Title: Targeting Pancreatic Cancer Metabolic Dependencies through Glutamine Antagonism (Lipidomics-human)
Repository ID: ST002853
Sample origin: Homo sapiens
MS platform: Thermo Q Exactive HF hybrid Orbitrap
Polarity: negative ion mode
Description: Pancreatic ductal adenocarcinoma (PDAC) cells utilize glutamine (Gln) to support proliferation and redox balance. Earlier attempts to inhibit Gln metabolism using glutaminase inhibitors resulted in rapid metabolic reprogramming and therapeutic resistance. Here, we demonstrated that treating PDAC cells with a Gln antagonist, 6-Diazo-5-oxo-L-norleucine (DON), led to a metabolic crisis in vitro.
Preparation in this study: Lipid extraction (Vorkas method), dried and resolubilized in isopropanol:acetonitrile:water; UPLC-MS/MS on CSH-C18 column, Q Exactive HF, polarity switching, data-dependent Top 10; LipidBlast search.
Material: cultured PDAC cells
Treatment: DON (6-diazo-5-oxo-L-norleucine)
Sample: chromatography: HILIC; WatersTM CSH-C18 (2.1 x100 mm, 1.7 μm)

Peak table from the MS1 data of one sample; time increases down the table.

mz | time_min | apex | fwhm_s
112.963 | 0.08 | 2.3e4 | 4
225.061 | 0.10 | 5.9e4 | 10
89.039 | 0.10 | 5.2e4 | 8
113.006 | 0.10 | 2.6e4 | 10
334.895 | 0.12 | 1.2e5 | 5
190.953 | 0.12 | 1.2e5 | 5
146.964 | 0.12 | 1.2e5 | 5
294.903 | 0.12 | 1.2e5 | 7
227.201 | 0.12 | 1.2e5 | 7
77.781 | 0.12 | 1.1e5 | 7
121.453 | 0.12 | 1.1e5 | 12
77.736 | 0.12 | 1.1e5 | 5
77.769 | 0.12 | 1.1e5 | 10
121.497 | 0.12 | 1.1e5 | 5
84.989 | 0.12 | 1.0e5 | 5
121.542 | 0.12 | 9.0e4 | 9
485.989 | 0.12 | 8.8e4 | 5
339.199 | 0.12 | 8.1e4 | 5
96.008 | 0.12 | 8.0e4 | 20
400.866 | 0.12 | 7.8e4 | 10
328.878 | 0.12 | 7.7e4 | 5
222.915 | 0.12 | 7.5e4 | 6
135.970 | 0.12 | 7.5e4 | 7
310.876 | 0.12 | 7.5e4 | 7
116.034 | 0.12 | 6.3e4 | 5
297.242 | 0.12 | 6.1e4 | 5
486.162 | 0.12 | 6.1e4 | 10
77.724 | 0.12 | 6.0e4 | 5
206.046 | 0.12 | 5.7e4 | 9
135.029 | 0.12 | 5.6e4 | 9
90.008 | 0.12 | 5.4e4 | 10
121.521 | 0.12 | 5.3e4 | 5
161.044 | 0.12 | 5.2e4 | 10
485.812 | 0.12 | 5.1e4 | 8
77.775 | 0.12 | 5.1e4 | 12
165.978 | 0.12 | 5.0e4 | 5
77.769 | 0.12 | 4.9e4 | 10
121.431 | 0.12 | 4.9e4 | 9
77.770 | 0.12 | 4.7e4 | 9
99.007 | 0.12 | 4.3e4 | 5
279.232 | 0.12 | 4.1e4 | 7
121.517 | 0.12 | 4.1e4 | 9
121.480 | 0.12 | 3.9e4 | 10
77.772 | 0.12 | 3.8e4 | 7
131.034 | 0.12 | 3.7e4 | 5
187.097 | 0.12 | 3.6e4 | 10
121.502 | 0.12 | 3.5e4 | 13
77.746 | 0.12 | 3.4e4 | 9
142.049 | 0.12 | 3.4e4 | 7
121.508 | 0.12 | 3.4e4 | 10
121.531 | 0.12 | 3.3e4 | 7
121.564 | 0.12 | 3.2e4 | 10
77.764 | 0.12 | 3.1e4 | 5
277.144 | 0.12 | 3.1e4 | 7
166.014 | 0.12 | 3.0e4 | 10
121.525 | 0.12 | 3.0e4 | 4
147.027 | 0.12 | 3.0e4 | 7
121.515 | 0.12 | 3.0e4 | 7
72.992 | 0.12 | 3.0e4 | 7
77.778 | 0.12 | 2.9e4 | 12
77.767 | 0.12 | 2.8e4 | 12
140.070 | 0.12 | 2.8e4 | 9
312.010 | 0.12 | 2.8e4 | 48
231.005 | 0.12 | 2.8e4 | 7
93.490 | 0.12 | 2.8e4 | 7
77.749 | 0.12 | 2.7e4 | 5
142.050 | 0.12 | 2.7e4 | 4
111.007 | 0.12 | 2.7e4 | 4
167.056 | 0.12 | 2.7e4 | 14
122.084 | 0.12 | 2.7e4 | 7
77.750 | 0.12 | 2.6e4 | 7
77.783 | 0.12 | 2.6e4 | 8
241.216 | 0.12 | 2.6e4 | 12
238.127 | 0.12 | 2.6e4 | 23
77.745 | 0.12 | 2.5e4 | 9
77.735 | 0.12 | 2.5e4 | 9
104.034 | 0.12 | 2.4e4 | 6
77.744 | 0.12 | 2.3e4 | 9
103.997 | 0.12 | 2.3e4 | 7
77.751 | 0.12 | 2.3e4 | 9
141.090 | 0.12 | 2.3e4 | 12
77.739 | 0.12 | 2.1e4 | 7
148.041 | 0.12 | 2.1e4 | 10
77.777 | 0.12 | 2.1e4 | 7
77.752 | 0.12 | 2.1e4 | 6
124.039 | 0.12 | 2.1e4 | 9
162.018 | 0.12 | 2.1e4 | 12
77.737 | 0.12 | 2.0e4 | 10
77.773 | 0.12 | 2.0e4 | 12
150.001 | 0.15 | 1.2e5 | 9
137.103 | 0.15 | 6.9e4 | 8
199.169 | 0.15 | 6.7e4 | 12
199.075 | 0.15 | 6.5e4 | 6
74.024 | 0.15 | 6.1e4 | 13
239.059 | 0.15 | 5.2e4 | 8
205.158 | 0.15 | 4.6e4 | 12
158.125 | 0.15 | 4.4e4 | 14
122.023 | 0.15 | 2.7e4 | 12
92.046 | 0.15 | 2.4e4 | 8
77.736 | 0.15 | 2.1e4 | 15
114.935 | 0.17 | 1.2e5 | 10
135.044 | 0.17 | 7.9e4 | 10
111.019 | 0.17 | 7.1e4 | 10
94.028 | 0.17 | 5.9e4 | 12
71.013 | 0.17 | 4.9e4 | 8
174.041 | 0.17 | 4.0e4 | 5
121.477 | 0.17 | 3.9e4 | 9
247.169 | 0.17 | 3.4e4 | 9
223.027 | 0.17 | 3.0e4 | 10
121.541 | 0.17 | 2.7e4 | 8
121.454 | 0.17 | 2.6e4 | 9
99.019 | 0.17 | 2.6e4 | 11
264.159 | 0.17 | 2.5e4 | 12
120.068 | 0.17 | 2.3e4 | 10
100.039 | 0.17 | 2.3e4 | 10
261.185 | 0.17 | 2.2e4 | 12
91.005 | 0.23 | 6.4e4 | 17
112.029 | 0.23 | 5.2e4 | 20
106.020 | 0.23 | 3.7e4 | 20
136.050 | 0.23 | 3.5e4 | 10
92.020 | 0.25 | 8.2e4 | 16
91.037 | 0.25 | 6.0e4 | 16
93.018 | 0.25 | 5.5e4 | 15
121.498 | 0.25 | 2.1e4 | 11
157.159 | 0.25 | 2.0e4 | 6
122.035 | 0.28 | 3.7e4 | 8
82.029 | 0.30 | 8.6e4 | 12
163.061 | 0.32 | 5.4e4 | 12
121.518 | 0.32 | 3.7e4 | 5
121.473 | 0.34 | 2.8e4 | 7
108.055 | 0.34 | 2.5e4 | 19
138.067 | 0.39 | 3.8e4 | 8
121.519 | 0.39 | 3.3e4 | 5
150.066 | 0.41 | 9.0e4 | 12
68.013 | 0.41 | 8.4e4 | 19
162.066 | 0.41 | 6.1e4 | 10
121.521 | 0.41 | 2.8e4 | 12
184.061 | 0.41 | 2.4e4 | 15
134.072 | 0.41 | 2.2e4 | 34
191.092 | 0.43 | 2.4e4 | 41
201.078 | 0.43 | 2.1e4 | 35
135.970 | 0.46 | 2.1e4 | 8
175.061 | 0.48 | 5.5e4 | 12
144.056 | 0.48 | 3.7e4 | 14
175.062 | 0.50 | 1.1e5 | 16
198.078 | 0.50 | 9.8e4 | 28
172.062 | 0.50 | 7.9e4 | 18
144.055 | 0.50 | 7.8e4 | 15
146.071 | 0.50 | 7.3e4 | 16
187.062 | 0.50 | 6.2e4 | 8
138.066 | 0.50 | 6.0e4 | 36
173.083 | 0.50 | 5.9e4 | 36
149.045 | 0.50 | 5.8e4 | 31
179.056 | 0.50 | 5.4e4 | 18
161.046 | 0.50 | 5.1e4 | 6
108.038 | 0.50 | 5.0e4 | 11
200.093 | 0.50 | 4.9e4 | 32
162.078 | 0.50 | 4.5e4 | 18
119.060 | 0.50 | 4.4e4 | 6
228.088 | 0.50 | 4.0e4 | 18
161.083 | 0.50 | 3.9e4 | 15
160.051 | 0.50 | 3.9e4 | 16
201.077 | 0.50 | 3.8e4 | 14
183.066 | 0.50 | 3.5e4 | 38
116.024 | 0.50 | 3.4e4 | 14
156.056 | 0.50 | 3.3e4 | 8
135.066 | 0.50 | 3.3e4 | 55
77.769 | 0.50 | 3.2e4 | 14
135.055 | 0.50 | 3.0e4 | 15
121.497 | 0.50 | 2.9e4 | 14
196.061 | 0.50 | 2.8e4 | 16
77.780 | 0.50 | 2.7e4 | 7
151.061 | 0.50 | 2.6e4 | 27
111.055 | 0.50 | 2.6e4 | 26
158.072 | 0.50 | 2.6e4 | 16
203.094 | 0.50 | 2.5e4 | 15
77.736 | 0.50 | 2.5e4 | 16
94.040 | 0.50 | 2.5e4 | 11
255.099 | 0.50 | 2.4e4 | 11
119.024 | 0.50 | 2.4e4 | 20
173.046 | 0.50 | 2.3e4 | 31
201.088 | 0.50 | 2.3e4 | 38
111.019 | 0.50 | 2.3e4 | 11
123.066 | 0.50 | 2.2e4 | 16
162.077 | 0.50 | 2.2e4 | 12
147.029 | 0.50 | 2.1e4 | 15
104.024 | 0.50 | 2.1e4 | 10
189.088 | 0.50 | 2.0e4 | 27
106.059 | 0.52 | 7.4e4 | 16
94.996 | 0.55 | 3.3e4 | 8
130.086 | 0.55 | 3.0e4 | 12
190.073 | 0.57 | 7.4e4 | 26
107.055 | 0.57 | 6.3e4 | 8
225.088 | 0.57 | 6.3e4 | 16
202.073 | 0.57 | 4.8e4 | 16
121.475 | 0.57 | 4.2e4 | 9
77.746 | 0.57 | 4.0e4 | 9
187.061 | 0.57 | 3.9e4 | 36
161.045 | 0.57 | 3.8e4 | 8
158.047 | 0.57 | 3.8e4 | 5
156.942 | 0.57 | 3.8e4 | 23
89.013 | 0.57 | 3.5e4 | 7
143.107 | 0.57 | 3.3e4 | 24
203.093 | 0.57 | 3.3e4 | 19
243.099 | 0.57 | 3.2e4 | 32
237.088 | 0.57 | 3.1e4 | 30
191.094 | 0.57 | 2.9e4 | 28
133.059 | 0.57 | 2.6e4 | 14
158.071 | 0.57 | 2.4e4 | 8
143.036 | 0.57 | 2.3e4 | 11
188.093 | 0.57 | 2.2e4 | 24
166.061 | 0.57 | 2.1e4 | 12
223.072 | 0.57 | 2.0e4 | 24
257.115 | 0.57 | 2.0e4 | 12
169.097 | 0.59 | 6.1e4 | 24
121.519 | 0.59 | 5.1e4 | 9
107.015 | 0.59 | 5.0e4 | 18
121.497 | 0.59 | 3.1e4 | 19
77.735 | 0.59 | 2.2e4 | 15
191.107 | 0.59 | 2.1e4 | 15
115.075 | 0.59 | 2.0e4 | 12
198.954 | 0.59 | 1.9e4 | 12
232.923 | 0.59 | 1.9e4 | 12
154.946 | 0.62 | 5.8e4 | 28
262.906 | 0.62 | 4.9e4 | 46
146.024 | 0.62 | 4.1e4 | 18
77.747 | 0.62 | 4.0e4 | 5
121.475 | 0.62 | 3.8e4 | 9
194.905 | 0.62 | 3.6e4 | 18
107.933 | 0.62 | 3.4e4 | 20
121.453 | 0.62 | 2.6e4 | 12
204.913 | 0.62 | 2.5e4 | 11
165.077 | 0.62 | 2.5e4 | 24
199.169 | 0.62 | 2.3e4 | 23
235.169 | 0.62 | 2.2e4 | 31
206.046 | 0.62 | 2.2e4 | 46
167.057 | 0.62 | 2.2e4 | 12
170.995 | 0.62 | 2.0e4 | 27
77.747 | 0.64 | 2.1e4 | 12
106.059 | 0.68 | 6.5e4 | 9
114.935 | 0.71 | 5.2e4 | 9
485.982 | 0.71 | 2.1e4 | 26
121.520 | 0.75 | 4.1e4 | 7
119.060 | 0.75 | 3.1e4 | 23
162.078 | 0.75 | 3.1e4 | 19
160.051 | 0.75 | 2.8e4 | 15
183.067 | 0.75 | 2.5e4 | 19
121.498 | 0.75 | 2.4e4 | 8
77.736 | 0.75 | 2.1e4 | 8
121.541 | 0.75 | 2.0e4 | 11
124.050 | 0.77 | 1.1e5 | 16
108.019 | 0.77 | 9.4e4 | 11
177.077 | 0.77 | 9.1e4 | 30
96.055 | 0.77 | 9.1e4 | 19
189.077 | 0.77 | 7.4e4 | 34
68.013 | 0.77 | 7.2e4 | 12
172.062 | 0.77 | 7.2e4 | 13
162.067 | 0.77 | 6.4e4 | 15
116.024 | 0.77 | 4.5e4 | 16
187.062 | 0.77 | 4.5e4 | 11
184.062 | 0.77 | 4.0e4 | 32
212.093 | 0.77 | 3.8e4 | 34
173.082 | 0.77 | 3.8e4 | 38
108.055 | 0.77 | 3.4e4 | 16
134.071 | 0.77 | 3.2e4 | 11
93.008 | 0.77 | 3.0e4 | 12
188.056 | 0.77 | 2.7e4 | 13
97.039 | 0.77 | 2.6e4 | 51
117.019 | 0.77 | 2.4e4 | 9
224.093 | 0.77 | 2.4e4 | 13
133.059 | 0.77 | 2.4e4 | 35
165.078 | 0.77 | 2.4e4 | 42
132.028 | 0.77 | 2.3e4 | 15
173.047 | 0.77 | 2.1e4 | 13
91.006 | 0.77 | 2.1e4 | 34
164.082 | 0.77 | 2.1e4 | 38
135.056 | 0.77 | 2.1e4 | 12
174.066 | 0.77 | 2.0e4 | 35
77.747 | 0.79 | 3.7e4 | 12
194.905 | 0.79 | 3.1e4 | 23
84.019 | 0.79 | 2.6e4 | 11
156.055 | 0.79 | 2.3e4 | 22
77.781 | 0.79 | 2.3e4 | 26
190.072 | 0.82 | 4.7e4 | 35
149.046 | 0.82 | 3.8e4 | 17
121.453 | 0.82 | 2.0e4 | 9
202.072 | 0.84 | 4.6e4 | 34
121.476 | 0.84 | 2.5e4 | 14
133.040 | 0.84 | 2.0e4 | 36
106.059 | 0.86 | 7.4e4 | 11
121.028 | 0.91 | 2.7e4 | 24
121.518 | 0.93 | 3.5e4 | 8
105.935 | 0.95 | 1.0e5 | 15
94.963 | 0.95 | 3.3e4 | 31
170.996 | 0.95 | 2.6e4 | 79
114.935 | 0.97 | 9.9e4 | 22
114.055 | 0.97 | 3.1e4 | 26
112.984 | 0.97 | 2.9e4 | 57
204.089 | 0.97 | 2.2e4 | 24
125.899 | 0.97 | 2.2e4 | 35
94.996 | 1.00 | 3.3e4 | 60
107.933 | 1.00 | 3.0e4 | 12
188.939 | 1.04 | 5.1e4 | 14
125.898 | 1.04 | 2.2e4 | 9
121.518 | 1.06 | 2.7e4 | 9
177.077 | 1.09 | 5.3e4 | 54
175.062 | 1.11 | 8.0e4 | 11
95.024 | 1.11 | 8.0e4 | 53
198.078 | 1.11 | 6.7e4 | 11
82.029 | 1.11 | 6.6e4 | 7
68.013 | 1.11 | 6.3e4 | 7
146.071 | 1.11 | 5.4e4 | 11
107.024 | 1.11 | 4.3e4 | 23
116.024 | 1.11 | 3.7e4 | 12
119.060 | 1.11 | 3.2e4 | 42
202.073 | 1.11 | 2.8e4 | 16
200.094 | 1.11 | 2.1e4 | 12
134.035 | 1.13 | 1.2e5 | 9
108.038 | 1.13 | 7.3e4 | 27
107.055 | 1.13 | 7.1e4 | 8
107.016 | 1.13 | 5.0e4 | 5
162.066 | 1.13 | 4.9e4 | 24
162.078 | 1.13 | 3.8e4 | 11
77.745 | 1.13 | 2.6e4 | 15
94.996 | 1.15 | 3.2e4 | 11
77.768 | 1.15 | 2.1e4 | 10
121.471 | 1.25 | 2.3e4 | 13
156.942 | 1.27 | 5.0e4 | 16
121.473 | 1.27 | 3.4e4 | 20
91.037 | 1.27 | 2.1e4 | 7
169.097 | 1.29 | 7.4e4 | 39
108.055 | 1.29 | 3.5e4 | 30
94.996 | 1.29 | 3.2e4 | 7
165.078 | 1.29 | 2.8e4 | 41
121.519 | 1.29 | 2.7e4 | 8
121.028 | 1.29 | 2.6e4 | 30
164.082 | 1.29 | 2.3e4 | 49
121.473 | 1.31 | 3.1e4 | 12
121.517 | 1.31 | 3.0e4 | 17
107.933 | 1.31 | 2.6e4 | 40
117.020 | 1.33 | 2.3e4 | 13
121.497 | 1.33 | 2.0e4 | 9
107.055 | 1.36 | 5.5e4 | 11
77.768 | 1.36 | 2.7e4 | 8
77.780 | 1.36 | 2.0e4 | 12
212.094 | 1.36 | 1.9e4 | 12
94.996 | 1.38 | 3.3e4 | 49
77.768 | 1.40 | 2.4e4 | 13
196.062 | 1.40 | 2.2e4 | 41
198.954 | 1.42 | 2.1e4 | 38
167.057 | 1.42 | 2.1e4 | 67
106.021 | 1.45 | 1.1e5 | 11
82.029 | 1.45 | 9.2e4 | 19
68.013 | 1.45 | 7.5e4 | 8
107.055 | 1.45 | 7.1e4 | 14
162.067 | 1.45 | 6.8e4 | 12
138.066 | 1.45 | 6.3e4 | 19
172.062 | 1.45 | 5.6e4 | 40
200.094 | 1.45 | 5.0e4 | 27
107.016 | 1.45 | 4.9e4 | 12
158.047 | 1.45 | 4.4e4 | 6
107.024 | 1.45 | 4.2e4 | 12
121.517 | 1.45 | 4.2e4 | 7
173.082 | 1.45 | 4.1e4 | 37
187.061 | 1.45 | 3.8e4 | 45
161.045 | 1.45 | 3.8e4 | 14
77.769 | 1.45 | 3.6e4 | 11
183.067 | 1.45 | 3.4e4 | 21
111.055 | 1.45 | 3.2e4 | 7
93.008 | 1.45 | 3.2e4 | 7
77.746 | 1.45 | 3.0e4 | 19
160.050 | 1.45 | 2.9e4 | 52
160.062 | 1.45 | 2.7e4 | 6
227.104 | 1.45 | 2.7e4 | 10
77.780 | 1.45 | 2.6e4 | 8
143.035 | 1.45 | 2.5e4 | 7
146.035 | 1.45 | 2.5e4 | 12
121.452 | 1.45 | 2.4e4 | 17
194.905 | 1.45 | 2.3e4 | 22
104.024 | 1.45 | 2.3e4 | 11
67.029 | 1.45 | 2.2e4 | 7
485.978 | 1.45 | 2.2e4 | 33
94.040 | 1.45 | 2.1e4 | 31
157.123 | 1.54 | 5.1e4 | 27
121.518 | 1.54 | 3.4e4 | 13
154.946 | 1.56 | 7.2e4 | 27
107.024 | 1.59 | 4.8e4 | 12
121.472 | 1.59 | 2.7e4 | 14
169.098 | 1.63 | 4.8e4 | 10
121.494 | 1.66 | 2.4e4 | 10
77.734 | 1.66 | 2.2e4 | 23
121.450 | 1.66 | 2.2e4 | 11
117.020 | 1.66 | 2.0e4 | 24
106.059 | 1.68 | 1.2e5 | 33
77.745 | 1.68 | 2.2e4 | 11
121.515 | 1.70 | 2.6e4 | 8
112.984 | 1.70 | 2.5e4 | 42
125.898 | 1.70 | 2.3e4 | 33
107.015 | 1.72 | 5.8e4 | 46
82.029 | 1.75 | 5.4e4 | 22
